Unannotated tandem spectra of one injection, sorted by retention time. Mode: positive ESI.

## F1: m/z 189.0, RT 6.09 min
           m/z    intensidade
         185.6             63
         184.7            184
         178.5             94
         177.2             46
         175.5            143
         171.7             41
         171.0             92
         170.1            106
         159.2             46
         157.9             81
         152.7            561
         134.8            999
         129.8             48
         106.9             53

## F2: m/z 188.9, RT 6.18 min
           m/z    intensidade
         184.8            188
         184.2             42
         179.9             40
         175.8            234
         170.9             59
         170.1             43
         165.6             85
         162.8             57
         157.8            177
         152.9            347
         152.0             74
         134.8            999
         124.8             54
          86.0             45

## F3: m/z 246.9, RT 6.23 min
           m/z    intensidade
         247.0            141
         236.6            202
         234.4            170
         229.1            528
         227.7             70
         218.7            323
         212.0             70
         192.6            311
         187.2             64
         140.8            350
         106.9            999
         106.2            181
          88.9            113
          84.9             81

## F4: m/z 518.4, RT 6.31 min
           m/z    intensidade
         518.2            472
         500.9            495
         499.8            952
         498.8            334
         480.0            379
         475.9            372
         473.2            608
         472.0            641
         463.2            530
         455.4            264
         451.1            498
         445.4            418
         433.0            999
         396.1            273

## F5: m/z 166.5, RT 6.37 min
           m/z    intensidade
         166.6            177
         161.4            111
         158.5             47
         152.0             52
         151.1            227
         149.9             54
         148.8            184
         147.9            108
         143.7            660
         143.1            307
         138.2             50
         125.8            999
         124.8             74
         122.2             76

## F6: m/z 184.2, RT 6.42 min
           m/z    intensidade
         183.9            237
         181.0            333
         180.1            212
         171.9            593
         170.6            160
         167.1            329
         166.1            999
         165.0            695
         160.8            481
         148.9            168
         148.1            171
         140.9            603
         114.0            616
          99.0            259

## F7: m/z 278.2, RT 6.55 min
           m/z    intensidade
         278.2            569
         167.2             76
         166.1            999
         165.2             45
         151.1             57
          70.9             35

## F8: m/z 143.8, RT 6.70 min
           m/z    intensidade
         141.1            113
         140.0             60
         131.3            103
         126.8            349
         125.9            936
         125.1            436
         119.9            999
         115.9            147
         107.1            214
         106.2             66
         101.9            159
          97.0             85
          88.1            122
          84.9            105

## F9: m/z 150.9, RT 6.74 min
           m/z    intensidade
         151.0            165
         147.7             51
         145.4            180
         138.9            119
         134.2             58
         132.8            141
         127.8            999
         127.1             50
         110.1             67
         106.9             57
         106.1             45
          89.0            184
          87.9             62
          62.8             50

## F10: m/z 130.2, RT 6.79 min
           m/z    intensidade
         130.3             69
         126.5            330
         112.9            230
         112.2             76
          87.0             44
          85.8             85
          85.1            288
          81.9             43
          74.0            999
          72.1             52
          56.9            165
          44.1             63

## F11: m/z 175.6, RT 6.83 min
           m/z    intensidade
         175.9            228
         171.8            999
         165.6            653
         164.7            180
         163.8            240
         163.2            306
         158.9            211
         158.0            210
         156.9            482
         152.6            205
         147.9            545
         146.9            181
         144.8            182
          87.0            575

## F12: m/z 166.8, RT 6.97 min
           m/z    intensidade
         166.6            181
         164.6             74
         161.3            111
         155.0             36
         154.0             53
         151.1            162
         148.7             49
         148.0             52
         143.7            788
         142.9            208
         139.3             45
         125.8            999
         124.8             28
         122.0             32

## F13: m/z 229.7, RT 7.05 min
           m/z    intensidade
         219.3            341
         218.2            276
         211.3            999
         210.6            587
         207.0            278
         205.2            260
         200.7            233
         197.0            481
         187.2            300
         172.8            236
         170.0            286
         158.7            236
         128.3            364
         108.2            433

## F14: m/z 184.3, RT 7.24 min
           m/z    intensidade
         184.0            767
         178.6            338
         172.0            882
         171.2            308
         166.9            308
         166.0            699
         165.1            287
         161.9            184
         160.7            999
         159.8            165
         143.9            486
         142.8            546
         141.1            235
         125.0            181

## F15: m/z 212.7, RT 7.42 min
           m/z    intensidade
         212.5            999
         202.5            261
         196.2            512
         195.2            828
         189.8            338
         188.6            676
         184.9            354
         182.9            627
         176.8            269
         172.0            266
         168.1            263
         166.9            500
         157.5            815
         114.2            499

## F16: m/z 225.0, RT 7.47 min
           m/z    intensidade
         225.3            159
         224.7            225
         223.0             97
         207.1            219
         206.1            135
         200.8            819
         195.9            201
         194.9            161
         192.9            150
         182.9            264
         178.9             93
         178.0            102
         164.8            999
         120.9            209

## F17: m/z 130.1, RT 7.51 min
           m/z    intensidade
         130.1            190
         119.8             92
         112.1             32
          88.2             33
          85.3             44
          74.0            999
          57.0            390

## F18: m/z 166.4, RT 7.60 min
           m/z    intensidade
         166.7            171
         164.1             36
         161.5             64
         160.5             51
         151.1            189
         149.0            150
         147.8             29
         143.7            664
         143.0            212
         141.5             21
         138.9             49
         125.8            999
         125.0             59
         109.4             22

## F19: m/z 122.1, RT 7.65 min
           m/z    intensidade
         122.1             71
         119.6             69
         118.5             94
         110.2            999
         105.2            557
          81.1             20

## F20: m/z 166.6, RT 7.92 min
           m/z    intensidade
         166.6            230
         161.4             58
         151.2            142
         148.8            173
         143.6            734
         143.0             91
         142.0             75
         139.2             25
         126.8             23
         125.8            999
         124.2             23

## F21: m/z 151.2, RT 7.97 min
           m/z    intensidade
         147.0             39
         145.5            185
         139.2             38
         134.3             84
         132.9             98
         130.1            109
         127.8            999
         126.9            112
         109.9            111
         108.9             60
         106.3             41
          89.0            147
          62.6             33
          59.7             43

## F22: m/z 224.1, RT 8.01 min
           m/z    intensidade
         223.9            197
         218.5             76
         206.7             96
         205.0            241
         200.7            254
         195.0            527
         183.1            140
         177.0            533
         166.7            111
         164.8            999
         149.1            148
         131.2             81
         121.2             96
          92.6             79

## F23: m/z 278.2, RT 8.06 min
           m/z    intensidade
         278.2            319
         260.6             22
         166.1            999
         151.0             30

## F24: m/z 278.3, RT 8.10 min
           m/z    intensidade
         278.1            437
         261.0             25
         167.1             27
         166.1            999

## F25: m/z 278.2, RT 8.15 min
           m/z    intensidade
         278.1            413
         166.9             29
         166.1            999
         151.1             55

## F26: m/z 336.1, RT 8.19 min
           m/z    intensidade
         335.8             31
         326.2             47
         318.8            150
         317.0             24
         311.1             20
         294.7             22
         291.0            999
         280.7             42
         228.9             33
         196.2             35
         195.0            457
         177.0             43
         132.8             36
         129.8             28

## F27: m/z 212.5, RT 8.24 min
           m/z    intensidade
         209.2            155
         200.9            136
         199.4            194
         194.9            999
         194.2            261
         189.8            205
         188.7            216
         184.8            211
         183.8            172
         170.5            165
         168.5            318
         151.3            315
         130.9            137
          94.1            268

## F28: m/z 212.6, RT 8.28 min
           m/z    intensidade
         213.0            653
         208.1            154
         206.5            266
         200.8            296
         196.1            153
         195.1            999
         189.6            247
         185.0            158
         184.2            443
         166.8            520
         155.1            165
         143.0            233
         113.0            200
         111.1            163

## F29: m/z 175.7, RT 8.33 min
           m/z    intensidade
         175.8            418
         172.1            516
         165.7            672
         164.7            212
         163.3            999
         162.6            197
         159.1            333
         157.9            943
         157.0            221
         151.4            199
         147.8            919
         137.8            291
         134.1            250
          87.1            234

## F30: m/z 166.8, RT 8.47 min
           m/z    intensidade
         166.7            142
         160.8             30
         151.3             87
         149.0             29
         145.7             48
         143.6            746
         142.9             97
         125.8            999
         125.2             50
         124.1             26
         121.9             23

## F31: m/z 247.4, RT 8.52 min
           m/z    intensidade
         242.5             98
         239.4             75
         238.0             50
         237.1            129
         228.5            124
         218.9             63
         189.3            109
         184.9             51
         181.1             50
         140.5            258
         121.1             65
         106.9            999
          88.8            167
          85.1             78

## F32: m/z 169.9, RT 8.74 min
           m/z    intensidade
         169.8            639
         156.2             26
         152.9            788
         151.9            999
         150.9             47
         145.7             24
         142.0             75
         134.8            561
         124.9             85
         107.1             58
         106.5             27

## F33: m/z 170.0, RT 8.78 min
           m/z    intensidade
         169.8            612
         152.9            627
         151.9            999
         142.0             67
         134.8            456
         134.0             45
         124.8             55
         107.0             91

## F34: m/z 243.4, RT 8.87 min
           m/z    intensidade
         240.4             60
         237.9            117
         233.0             97
         228.8             56
         227.1             64
         226.2            253
         225.1            999
         220.7            104
         216.7             58
         208.0            113
         183.0             63
         172.7             60
         115.6             82
         114.1             62

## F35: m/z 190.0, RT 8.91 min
           m/z    intensidade
         185.9            124
         184.7             25
         177.4            148
         176.6             22
         172.1            288
         170.9            999
         168.3             33
         166.7            121
         165.6             30
         162.8             37
         148.8            116
         144.9            212
         144.2            114
         102.4             23

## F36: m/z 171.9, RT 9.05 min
           m/z    intensidade
         172.0             80
         170.0             30
         166.7             30
         161.7             22
         154.8            999
         154.0            105
         147.8             22
         143.5             70
         129.3             21
         125.8             36
         108.8             37
          88.9             89

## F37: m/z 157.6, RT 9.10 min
           m/z    intensidade
         153.8             81
         153.2             36
         147.7            150
         146.9             42
         140.7            345
         130.0            308
         128.9             23
         124.7            828
         111.1             88
         106.9            999
         102.1            118
          98.1             29
          96.8             28
          46.2             26

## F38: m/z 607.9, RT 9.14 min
           m/z    intensidade
         598.8            549
         597.5            436
         596.3            345
         590.2            670
         589.2            615
         578.6            603
         563.8            687
         561.9            302
         515.8            325
         501.2            324
         443.6            409
         399.0            999
         265.2            352
         262.9            756

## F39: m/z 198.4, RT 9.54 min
           m/z    intensidade
         195.3            613
         187.1            295
         184.7            253
         182.0            463
         181.0            675
         180.1            422
         174.7            283
         170.8            611
         162.9            346
         155.5            268
         151.9            999
         150.8            255
         141.6            397
          74.2            426

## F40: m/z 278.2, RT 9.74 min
           m/z    intensidade
         278.1            415
         166.1            999
         151.2             27

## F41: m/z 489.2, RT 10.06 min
           m/z    intensidade
         489.5            108
         481.3            150
         480.6            999
         472.1            444
         458.7             61
         449.8             48
         436.8             69
         325.6             54
         295.4             49
         251.6            109
         229.2            145
         220.8             53
         198.9             62
         155.1             48

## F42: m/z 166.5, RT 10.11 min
           m/z    intensidade
         166.6            362
         161.6             58
         152.2             38
         151.2            169
         149.1             31
         148.1             42
         143.6            665
         142.9             79
         142.3             24
         141.6             36
         125.8            999

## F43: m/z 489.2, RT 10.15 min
           m/z    intensidade
         489.4            103
         486.3             29
         480.7            999
         472.2            520
         471.0             37
         458.7             68
         450.0             33
         428.1             38
         352.6             31
         264.9             27
         251.6             52
         229.5             32
         220.9             43
         207.5             33

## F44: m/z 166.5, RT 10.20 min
           m/z    intensidade
         166.6            426
         161.7             23
         161.1             46
         151.1            101
         143.6            759
         142.9             46
         142.1             26
         138.7             34
         125.8            999
         122.3             43

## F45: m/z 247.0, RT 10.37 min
           m/z    intensidade
         246.8             25
         241.6            250
         236.4            453
         235.2            136
         233.6             42
         232.1             38
         225.7             27
         219.8             31
         218.7            999
         217.9             73
         216.9             49
         192.5             42
         174.7             54
         106.9             54

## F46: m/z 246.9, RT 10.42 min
           m/z    intensidade
         242.6             24
         241.6            194
         236.4            279
         235.5             23
         234.7             35
         233.1             26
         231.9             44
         228.7             23
         218.6            999
         215.8             38
         200.9             25
         192.5             35
         174.7             39
         106.8             51

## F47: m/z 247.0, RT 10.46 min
           m/z    intensidade
         247.1             30
         241.6            235
         236.5            357
         235.9            140
         235.0             96
         233.9             46
         233.2             32
         232.4             23
         218.8            999
         218.1            296
         216.7             25
         215.6             27
         192.5             47
         107.0             67

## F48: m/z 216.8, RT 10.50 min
           m/z    intensidade
         216.8            513
         213.9            360
         207.3            186
         205.6            166
         204.9            420
         199.0            562
         198.0            610
         193.1            268
         192.1            178
         190.8            999
         188.9            270
         188.2            273
         172.0            297
         146.8            166

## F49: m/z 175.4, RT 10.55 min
           m/z    intensidade
         172.0            206
         167.3            118
         166.3            999
         165.4            154
         159.6            276
         147.2            321
         146.2            785
         143.9            190
         143.1            111
         139.1             96
         132.0            217
         123.1            105
         118.1            176
          56.9            191

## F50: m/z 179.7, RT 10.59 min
           m/z    intensidade
         176.8             62
         173.4            335
         167.9            108
         167.0             86
         165.0             67
         162.9            999
         161.0            322
         155.8             83
         152.1             58
         150.9            136
         141.8             85
         133.0             68
         123.4             55
         106.8            161

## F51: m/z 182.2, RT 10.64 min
           m/z    intensidade
         182.2            111
         180.3             35
         174.2            855
         173.5             72
         160.3             34
         159.5             44
         154.7            119
         154.1            999
         152.1             53
         146.3             58
         142.9             36
         138.9            114
         126.1             79
         112.6             38

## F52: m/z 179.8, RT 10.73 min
           m/z    intensidade
         179.8            100
         171.5             61
         162.7            999
         161.0            195
         152.1             37
         151.1             57
         137.1             49
         136.0             54
         127.8             40
         127.1             59
         121.3             57
         119.4             21
         110.1             20

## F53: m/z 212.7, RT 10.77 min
           m/z    intensidade
         212.8            985
         199.7            190
         198.7            350
         195.0            999
         194.2            418
         189.6            190
         188.8            244
         184.6            410
         183.5            330
         181.2            231
         171.8            221
         171.1            196
         166.7            400
         166.0            227

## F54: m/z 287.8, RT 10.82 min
           m/z    intensidade
         288.1            153
         284.8            212
         277.9            267
         270.9            245
         270.0            999
         269.0            165
         265.2             99
         262.7            115
         260.2            332
         259.0            174
         253.2            100
         252.4            119
         218.4            131
         177.4            173

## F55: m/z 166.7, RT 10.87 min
           m/z    intensidade
         166.6            392
         164.9             32
         161.5            103
         155.4             37
         154.3             79
         151.1             46
         150.4             31
         143.5            992
         140.3             26
         125.8            999
         102.4             46

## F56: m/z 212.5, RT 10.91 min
           m/z    intensidade
         209.4            186
         199.0            231
         194.9            999
         194.1            560
         193.5            696
         189.8            293
         188.9            722
         187.8            462
         184.3            193
         183.3            189
         177.1            215
         170.1            202
         142.9            431
         119.3            188

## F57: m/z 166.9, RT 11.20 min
           m/z    intensidade
         166.7            449
         161.8             25
         160.1             26
         151.2             75
         149.9             27
         148.8             43
         143.6            652
         142.8             76
         125.8            999
         125.2             56
         124.2             24

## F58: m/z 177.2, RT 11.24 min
           m/z    intensidade
         177.0            586
         174.1            378
         168.4            188
         166.8            221
         165.3            999
         164.4            480
         159.2            313
         154.6            153
         153.0            118
         150.9            170
         149.0            314
         121.9            406
         121.0             92
         103.0            327

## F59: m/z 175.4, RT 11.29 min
           m/z    intensidade
         175.1            609
         172.1            613
         166.6            379
         165.7            410
         163.2            625
         162.4            704
         158.0            422
         157.0            342
         147.8            999
         134.0            482
         133.1            584
         132.0            449
         130.1            275
          86.8            435

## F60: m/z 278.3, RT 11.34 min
           m/z    intensidade
         278.1            407
         167.1             56
         166.1            999
         151.1             41

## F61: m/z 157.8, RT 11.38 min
           m/z    intensidade
         158.1            131
         150.8             59
         148.8             34
         147.7            294
         146.6            173
         144.8             88
         140.9            181
         131.1             73
         129.9            572
         124.7            634
         114.1             77
         111.1             61
         106.9            999
          97.0             43

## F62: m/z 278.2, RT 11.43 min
           m/z    intensidade
         278.1            334
         166.1            999
         151.0             73

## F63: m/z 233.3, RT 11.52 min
           m/z    intensidade
         221.1             78
         217.6            189
         216.1             74
         214.9            121
         205.7             56
         205.1            148
         204.0             78
         201.9             58
         194.6            270
         176.9            999
         166.7             68
         150.7             68
         122.1             45
         116.9             44

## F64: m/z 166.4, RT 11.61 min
           m/z    intensidade
         166.6            567
         161.3             85
         152.1             52
         151.0             68
         149.0             66
         143.5            779
         125.8            999
         125.2             90
         119.9             24

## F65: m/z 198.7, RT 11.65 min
           m/z    intensidade
         198.5            489
         190.7            202
         189.6            146
         187.0            147
         183.3            169
         180.9            999
         180.2            422
         175.6            398
         174.8            171
         169.9            280
         163.0            216
         157.8            808
         151.9            131
          74.2            395

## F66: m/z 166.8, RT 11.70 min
           m/z    intensidade
         166.6            352
         161.6             31
         151.2             93
         143.5            517
         125.8            999
         120.8             22

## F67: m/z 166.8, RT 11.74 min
           m/z    intensidade
         166.6            432
         164.9             48
         161.6            104
         151.0             52
         143.6            782
         142.4             24
         125.7            999
         124.6             29
         120.4             28

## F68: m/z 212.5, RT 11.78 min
           m/z    intensidade
         212.6            210
         202.1             51
         200.0            154
         195.8            111
         194.9            999
         193.8             65
         179.7             41
         177.0            374
         171.9             72
         159.1            172
         156.1             53
         149.0             85
         131.8             41
         111.2             47

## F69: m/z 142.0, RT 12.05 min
           m/z    intensidade
         141.9            836
         139.0            444
         138.0             55
         134.8             56
         130.8             61
         130.1            999
         125.0             61
         122.9             48
         122.2             41
         114.1             23
         100.5             46
          98.0             27
          96.1             34
          82.8             26

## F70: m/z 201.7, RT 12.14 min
           m/z    intensidade
         201.7            999
         192.6            333
         191.6            163
         189.3            152
         184.1            371
         183.2            366
         174.9            265
         174.1            168
         166.0            418
         159.2            198
         148.0            362
         145.2            174
         130.3            124
         128.9            153

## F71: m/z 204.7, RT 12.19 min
           m/z    intensidade
         202.0            747
         198.6            408
         197.0            446
         192.8            345
         192.0            916
         187.0            589
         176.9            816
         162.1            328
         159.4            462
         157.9            999
         121.9            361
         120.9            346
         120.1            367
         109.4            339

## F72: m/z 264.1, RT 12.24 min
           m/z    intensidade
         264.0            175
         259.3             33
         258.1             29
         257.4             27
         245.1             28
         234.3             42
         232.8             36
         219.1            554
         152.0            999
         137.0            119

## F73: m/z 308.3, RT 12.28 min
           m/z    intensidade
         302.6             28
         298.2             26
         291.0            999
         290.2             92
         287.7             41
         220.2            239
         219.1            345

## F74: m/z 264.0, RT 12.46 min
           m/z    intensidade
         264.1            162
         259.1             25
         257.9             33
         239.9             42
         234.6             74
         219.1            999
         152.1            791
         137.1             62

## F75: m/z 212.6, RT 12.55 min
           m/z    intensidade
         203.7            205
         200.2            300
         194.9            992
         194.1            444
         184.8            175
         177.0            395
         175.8            132
         170.1            163
         166.7            999
         165.9            167
         154.9            441
         150.7            156
         134.9            135
          88.0            192

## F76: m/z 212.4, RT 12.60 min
           m/z    intensidade
         212.2            999
         200.6            445
         198.7            483
         194.9            989
         194.0            119
         188.0            135
         184.4            181
         183.8            112
         177.1            334
         176.1            176
         171.0            364
         159.1            247
         155.0            145
         154.3            258

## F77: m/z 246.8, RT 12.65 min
           m/z    intensidade
         246.9            130
         241.9            543
         241.2            238
         236.9            149
         236.2            307
         235.1            212
         229.2             72
         228.2             65
         222.7             62
         218.7            999
         217.9            305
         200.9             57
         140.6             44
         107.0            230

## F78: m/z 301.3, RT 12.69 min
           m/z    intensidade
         301.2            542
         299.2            220
         284.1            422
         283.1            999
         282.2            358
         272.9            241
         265.0            460
         255.9            295
         254.5            521
         243.0            208
         240.5            210
         226.1            250
         198.8            268
         197.7            204

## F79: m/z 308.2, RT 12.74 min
           m/z    intensidade
         307.8             49
         292.5             32
         291.0            999
         289.8            169
         279.9             43
         273.3             36
         266.1             46
         262.5             23
         251.1             22
         245.1             21
         243.0             28
         238.9             43

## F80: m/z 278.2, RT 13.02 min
           m/z    intensidade
         278.1            347
         166.1            999
         151.1             39

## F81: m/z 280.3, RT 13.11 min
           m/z    intensidade
         280.1            185
         263.1             66
         262.3             58
         256.2             30
         251.8             36
         244.9             64
         220.1             30
         205.7            133
         167.9             67
         167.1            999
         166.1            887
         152.1            105
         151.1             79
         149.0             26

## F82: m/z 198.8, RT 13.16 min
           m/z    intensidade
         199.1             73
         194.8            133
         186.1            142
         180.7            237
         175.7            314
         163.2             91
         162.5            148
         157.9            999
         156.1            141
         124.1             70
         119.3             94
         100.2            103
          74.2             73
          73.1             82

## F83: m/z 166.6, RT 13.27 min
           m/z    intensidade
         166.8            342
         161.6             37
         160.6             29
         151.1             57
         143.7            469
         143.0            126
         139.0             22
         125.8            999
         125.0             51

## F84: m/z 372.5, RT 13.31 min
           m/z    intensidade
         372.2            637
         367.4            290
         355.2            855
         354.2            999
         353.5            573
         343.2            400
         339.4            353
         332.9            329
         327.1            381
         326.3            418
         314.3            289
         259.7            312
         228.8            431
         217.0            317

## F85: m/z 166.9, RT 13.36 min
           m/z    intensidade
         166.7            536
         151.0             42
         143.6            448
         142.9            111
         125.8            999

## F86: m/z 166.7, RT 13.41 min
           m/z    intensidade
         166.7            545
         161.9             48
         161.2             40
         159.3             32
         151.0             55
         148.6             28
         143.6            622
         142.7            136
         141.4             35
         125.8            999

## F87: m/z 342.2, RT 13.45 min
           m/z    intensidade
         342.3            177
         332.2            149
         325.1            381
         324.1            999
         323.1            254
         314.2            128
         313.2            109
         306.3            190
         297.0             83
         296.2            104
         292.1             83
         238.7            136
         209.8            107
         171.1            162

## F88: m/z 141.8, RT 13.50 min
           m/z    intensidade
         141.8            999
         138.6            353
         136.9            180
         135.6            109
         131.5            231
         130.1            720
         124.8            373
         123.8            168
         122.9            389
         118.4            110
         115.4            149
         114.1            263
          99.7            104
          81.0            120

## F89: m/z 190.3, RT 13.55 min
           m/z    intensidade
         178.1            118
         174.5             28
         173.0             26
         172.0            211
         167.6            519
         164.1             52
         162.0             44
         149.9            999
         148.8            128
         144.9            302
         144.1            161
         143.5             33
         135.4             26
         133.2             33

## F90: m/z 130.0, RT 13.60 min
           m/z    intensidade
         127.1             83
         126.1             94
         118.7             83
         101.2            146
          89.3             34
          74.1            999
          71.8             70
          70.2            101
          58.9             64
          57.0            305
          41.1            183

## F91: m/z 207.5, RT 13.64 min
           m/z    intensidade
         207.6             62
         196.1             33
         188.9             59
         184.9             55
         182.3             24
         161.0             29
         149.0            104
         122.9            999
         121.9            512
         106.1             57
         105.3             53

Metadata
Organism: Synalissa symphorea
Mass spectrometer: Ion Trap LC/MS Thermo
Preparation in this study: Total lichen extract; LC-MS on a Thermo ion trap, positive ion mode.
Study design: Total extract of the cyanolichen Synalissa symphorea analysed by LC-MS in positive mode. A single sample with no comparison groups.
This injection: material: lichen total extract; method: ion trap LC-MS, positive mode
Study: synalissa Extract positive mode
Tags: Cyanolichens, total extracts
